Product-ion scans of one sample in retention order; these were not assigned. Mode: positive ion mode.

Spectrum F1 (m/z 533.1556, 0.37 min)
{"mz_array": [161.029, 170.030, 182.034, 191.038, 200.044, 242.053, 251.061, 254.054, 261.028, 263.060, 272.066, 279.038, 281.071, 321.047, 322.054, 332.086, 344.086, 353.092, 354.094, 362.097, 363.098, 381.074],
 "intensity_array": [3, 3, 14, 38, 27, 3, 3, 3, 7, 22, 40, 7, 20, 14, 4, 4, 11, 40, 3, 100, 7, 3]}

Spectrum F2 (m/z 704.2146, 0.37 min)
{"mz_array": [145.050, 163.060, 325.112, 353.092, 362.096, 365.106, 366.108],
 "intensity_array": [4, 13, 6, 4, 34, 100, 5]}

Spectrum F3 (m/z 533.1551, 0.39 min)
{"mz_array": [182.033, 191.039, 200.044, 242.056, 261.031, 263.059, 272.065, 279.039, 281.069, 321.048, 323.077, 332.087, 344.086, 353.090, 354.097, 362.097, 363.060, 363.095, 381.067],
 "intensity_array": [12, 47, 25, 3, 9, 33, 38, 13, 23, 16, 3, 5, 10, 43, 4, 100, 5, 4, 6]}

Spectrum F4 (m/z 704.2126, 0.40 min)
{"mz_array": [145.050, 163.060, 325.113, 353.090, 362.097, 365.105, 366.108],
 "intensity_array": [4, 14, 5, 6, 36, 100, 7]}

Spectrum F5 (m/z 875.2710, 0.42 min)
{"mz_array": [353.090, 362.096, 363.099, 533.154],
 "intensity_array": [6, 100, 6, 12]}

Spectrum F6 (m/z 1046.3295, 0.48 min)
{"mz_array": [163.058, 325.111, 343.123, 362.097, 363.098, 365.106, 533.155, 533.657, 534.155],
 "intensity_array": [6, 4, 4, 100, 10, 17, 40, 17, 6]}

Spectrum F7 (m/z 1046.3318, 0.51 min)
{"mz_array": [163.059, 325.113, 343.124, 362.097, 363.095, 365.106, 533.155, 533.656, 534.154],
 "intensity_array": [3, 6, 4, 100, 9, 18, 36, 15, 8]}

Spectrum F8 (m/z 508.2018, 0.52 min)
{"mz_array": [85.029, 103.052, 120.080, 121.084, 131.048, 145.048, 149.060, 166.086, 191.037, 365.106],
 "intensity_array": [5, 4, 100, 9, 7, 5, 4, 61, 3, 26]}

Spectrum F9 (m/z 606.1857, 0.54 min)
{"mz_array": [190.033, 191.036, 200.045, 236.061, 250.028, 255.006, 263.061, 264.068, 272.065, 273.068, 279.037, 281.073, 321.054, 345.108, 353.090, 362.096, 363.104, 364.089, 365.105, 419.097, 435.121, 437.121],
 "intensity_array": [6, 16, 21, 6, 7, 6, 17, 39, 10, 18, 9, 11, 6, 8, 30, 100, 11, 9, 15, 6, 16, 7]}

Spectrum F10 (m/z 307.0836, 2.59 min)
{"mz_array": [93.032, 108.043, 120.045, 122.068, 123.079, 124.085, 124.111, 125.090, 136.042, 180.042, 184.008, 186.037, 197.091, 204.042, 205.043, 212.100, 213.113, 214.097, 241.110, 242.113, 305.178, 307.084],
 "intensity_array": [12, 25, 41, 14, 31, 72, 10, 18, 23, 10, 33, 19, 11, 100, 10, 15, 43, 18, 46, 13, 10, 65]}

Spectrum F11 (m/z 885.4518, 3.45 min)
{"mz_array": [175.120, 187.106, 199.088, 200.143, 226.119, 242.109, 244.127, 270.178, 272.173, 273.173, 297.199, 318.894, 345.169, 357.226, 397.220, 508.268, 593.325, 612.375, 643.725, 658.650, 852.387, 882.043],
 "intensity_array": [19, 8, 8, 8, 22, 7, 8, 7, 100, 7, 7, 7, 9, 9, 8, 10, 9, 14, 11, 9, 7, 8]}

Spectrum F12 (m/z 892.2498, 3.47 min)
{"mz_array": [157.108, 175.117, 226.119, 272.172, 273.180, 294.147, 310.139, 339.201, 387.200, 413.242, 468.874, 507.256, 510.890, 524.271, 615.984, 658.656, 659.308, 680.380, 742.432, 758.370, 773.870, 801.399],
 "intensity_array": [11, 9, 11, 100, 22, 6, 7, 15, 7, 7, 6, 7, 7, 10, 14, 7, 9, 7, 7, 12, 10, 8]}

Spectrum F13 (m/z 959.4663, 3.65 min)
{"mz_array": [143.118, 153.066, 183.146, 189.123, 211.144, 284.158, 286.175, 287.178, 385.248, 528.963, 672.331, 673.329, 710.323, 721.841, 766.579, 825.925, 830.392, 830.683, 858.921, 859.153, 887.923, 901.907],
 "intensity_array": [5, 4, 16, 13, 31, 7, 100, 13, 5, 3, 3, 4, 4, 4, 3, 4, 5, 3, 10, 5, 11, 4]}

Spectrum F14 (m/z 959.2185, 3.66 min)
{"mz_array": [86.097, 132.982, 183.148, 199.069, 211.143, 280.142, 286.175, 288.191, 297.955, 385.252, 434.891, 546.036, 680.829, 708.078, 709.948, 739.462, 740.397, 747.276, 829.310, 837.888, 858.928, 859.442],
 "intensity_array": [8, 7, 11, 8, 29, 9, 100, 12, 7, 22, 8, 9, 11, 8, 7, 8, 7, 7, 8, 7, 11, 7]}

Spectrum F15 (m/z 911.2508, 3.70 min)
{"mz_array": [84.045, 120.079, 183.152, 185.156, 189.125, 211.140, 212.147, 233.166, 234.167, 240.139, 261.161, 286.176, 287.175, 288.188, 332.193, 381.186, 530.265, 716.635, 753.095, 830.835, 831.379, 888.488],
 "intensity_array": [5, 11, 15, 4, 8, 22, 9, 27, 4, 6, 7, 100, 21, 7, 7, 4, 4, 4, 5, 4, 4, 6]}

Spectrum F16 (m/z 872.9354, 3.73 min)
{"mz_array": [86.095, 129.106, 157.132, 183.149, 184.155, 185.127, 189.119, 211.145, 212.153, 227.064, 237.137, 240.135, 244.091, 254.162, 286.176, 287.179, 313.187, 385.242, 428.221, 521.791, 680.320, 815.425],
 "intensity_array": [19, 11, 40, 37, 6, 18, 11, 51, 8, 11, 8, 7, 15, 6, 100, 27, 8, 7, 6, 6, 7, 6]}

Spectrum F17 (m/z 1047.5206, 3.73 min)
{"mz_array": [112.085, 129.106, 135.004, 143.086, 166.103, 183.147, 189.125, 211.143, 212.150, 286.175, 287.171, 301.181, 385.263, 833.067, 873.427, 878.458, 885.412, 923.856, 944.245, 958.862, 986.872, 990.281],
 "intensity_array": [6, 10, 6, 6, 5, 28, 10, 10, 6, 100, 8, 6, 5, 6, 5, 8, 5, 5, 9, 5, 5, 5]}

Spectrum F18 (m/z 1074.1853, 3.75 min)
{"mz_array": [132.993, 169.136, 183.147, 211.144, 212.217, 244.092, 286.178, 287.177, 332.028, 385.248, 442.159, 687.430, 775.326, 775.680, 897.056, 898.738, 902.136, 902.753, 905.859, 978.782, 979.122, 980.789],
 "intensity_array": [6, 6, 11, 24, 6, 6, 100, 14, 5, 9, 5, 6, 6, 6, 6, 6, 6, 5, 5, 13, 7, 7]}

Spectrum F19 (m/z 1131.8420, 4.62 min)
{"mz_array": [136.077, 169.134, 183.148, 185.166, 197.128, 205.118, 211.143, 213.159, 280.172, 298.172, 310.213, 354.179, 408.226, 423.295, 426.233, 448.232, 453.247, 454.245, 552.315, 572.329, 862.479, 863.475],
 "intensity_array": [34, 49, 45, 32, 49, 43, 73, 63, 30, 28, 100, 48, 32, 48, 40, 27, 72, 27, 41, 43, 44, 26]}

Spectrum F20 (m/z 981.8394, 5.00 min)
{"mz_array": [86.098, 110.072, 129.101, 183.111, 183.150, 211.145, 212.144, 226.118, 240.101, 280.164, 309.151, 323.169, 354.178, 436.256, 452.290, 453.248, 511.282, 598.302, 624.365, 625.373, 648.437, 946.541],
 "intensity_array": [26, 23, 22, 23, 59, 70, 24, 100, 18, 21, 18, 22, 43, 34, 18, 26, 22, 30, 22, 21, 17, 18]}

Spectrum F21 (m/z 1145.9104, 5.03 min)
{"mz_array": [183.147, 198.125, 211.149, 217.135, 226.117, 245.131, 261.124, 268.170, 324.233, 325.221, 339.193, 340.158, 415.253, 436.257, 443.252, 470.242, 598.301, 624.369, 625.367, 776.461, 903.917, 1143.645],
 "intensity_array": [38, 14, 26, 16, 100, 26, 18, 12, 13, 18, 13, 17, 15, 18, 13, 27, 22, 25, 13, 14, 14, 15]}

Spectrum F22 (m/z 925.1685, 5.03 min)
{"mz_array": [110.073, 115.084, 120.078, 136.075, 169.134, 183.148, 197.126, 198.123, 211.145, 226.119, 233.128, 242.147, 245.128, 252.108, 323.167, 354.181, 436.262, 453.246, 511.285, 598.302, 624.368, 716.361],
 "intensity_array": [27, 20, 14, 21, 17, 42, 16, 29, 60, 100, 24, 15, 17, 16, 22, 23, 18, 17, 15, 14, 20, 18]}

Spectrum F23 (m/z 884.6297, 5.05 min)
{"mz_array": [115.086, 120.080, 136.076, 169.133, 183.147, 198.122, 211.143, 217.134, 226.119, 226.157, 233.127, 245.128, 261.123, 323.173, 339.202, 340.180, 354.176, 436.251, 500.284, 624.377, 629.325, 716.350],
 "intensity_array": [15, 17, 19, 20, 51, 33, 46, 18, 100, 17, 16, 22, 15, 26, 18, 15, 16, 17, 16, 15, 19, 20]}

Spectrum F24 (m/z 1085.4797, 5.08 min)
{"mz_array": [136.078, 169.135, 183.148, 184.153, 198.121, 211.144, 226.120, 245.126, 282.182, 318.146, 323.171, 354.176, 367.232, 410.243, 438.234, 470.253, 473.237, 511.290, 578.293, 677.383, 691.400, 776.468],
 "intensity_array": [17, 20, 27, 12, 18, 37, 100, 14, 12, 15, 23, 16, 18, 15, 13, 13, 17, 12, 13, 15, 16, 13]}

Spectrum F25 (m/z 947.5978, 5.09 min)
{"mz_array": [101.071, 129.103, 136.077, 181.096, 183.149, 184.153, 198.121, 211.146, 217.132, 226.119, 261.124, 323.174, 339.203, 354.180, 436.252, 440.249, 453.247, 473.247, 578.294, 598.309, 624.388, 653.725],
 "intensity_array": [18, 18, 18, 15, 37, 15, 25, 40, 17, 100, 18, 14, 27, 18, 20, 14, 16, 14, 14, 14, 14, 13]}

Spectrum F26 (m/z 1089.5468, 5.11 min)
{"mz_array": [115.085, 169.095, 169.135, 183.148, 198.120, 211.144, 226.119, 227.119, 233.125, 243.142, 245.129, 261.123, 268.165, 318.142, 323.166, 324.238, 339.205, 344.196, 396.224, 436.256, 437.268, 453.239],
 "intensity_array": [12, 12, 19, 25, 27, 47, 100, 15, 13, 13, 17, 12, 25, 16, 13, 13, 12, 12, 13, 20, 18, 27]}

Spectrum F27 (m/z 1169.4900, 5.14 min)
{"mz_array": [129.100, 183.148, 198.123, 211.144, 226.118, 226.153, 339.203, 408.262, 426.228, 436.255, 448.228, 470.241, 511.291, 533.302, 624.370, 640.879, 862.477, 903.012, 947.538, 1016.066, 1143.655, 1144.656],
 "intensity_array": [16, 46, 23, 34, 100, 21, 16, 17, 16, 40, 20, 21, 16, 18, 34, 18, 17, 17, 17, 18, 23, 19]}

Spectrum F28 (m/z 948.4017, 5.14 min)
{"mz_array": [115.088, 136.074, 169.133, 183.149, 198.122, 211.144, 217.135, 226.118, 233.128, 268.168, 282.184, 323.172, 339.206, 344.192, 354.174, 511.288, 515.777, 566.322, 578.305, 598.305, 677.396, 784.933],
 "intensity_array": [27, 25, 36, 42, 45, 32, 16, 100, 28, 30, 31, 38, 23, 18, 23, 23, 20, 17, 20, 18, 16, 21]}

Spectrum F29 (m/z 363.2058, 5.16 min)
{"mz_array": [183.069, 201.081, 219.091, 237.101, 238.104, 255.110],
 "intensity_array": [11, 10, 23, 100, 13, 16]}

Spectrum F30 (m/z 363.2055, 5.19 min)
{"mz_array": [155.040, 167.022, 183.067, 186.984, 189.009, 190.089, 196.904, 201.075, 203.011, 209.869, 218.035, 219.092, 221.074, 231.037, 237.101, 237.152, 238.103, 248.114, 255.112, 281.930],
 "intensity_array": [4, 3, 5, 6, 3, 3, 4, 12, 3, 4, 4, 27, 4, 5, 100, 3, 10, 3, 4, 3]}

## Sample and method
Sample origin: Homo sapiens
MS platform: maXis
Clinical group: healthy
Extract: methanol-water (4:1)
Method: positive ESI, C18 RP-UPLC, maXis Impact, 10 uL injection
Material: breast milk
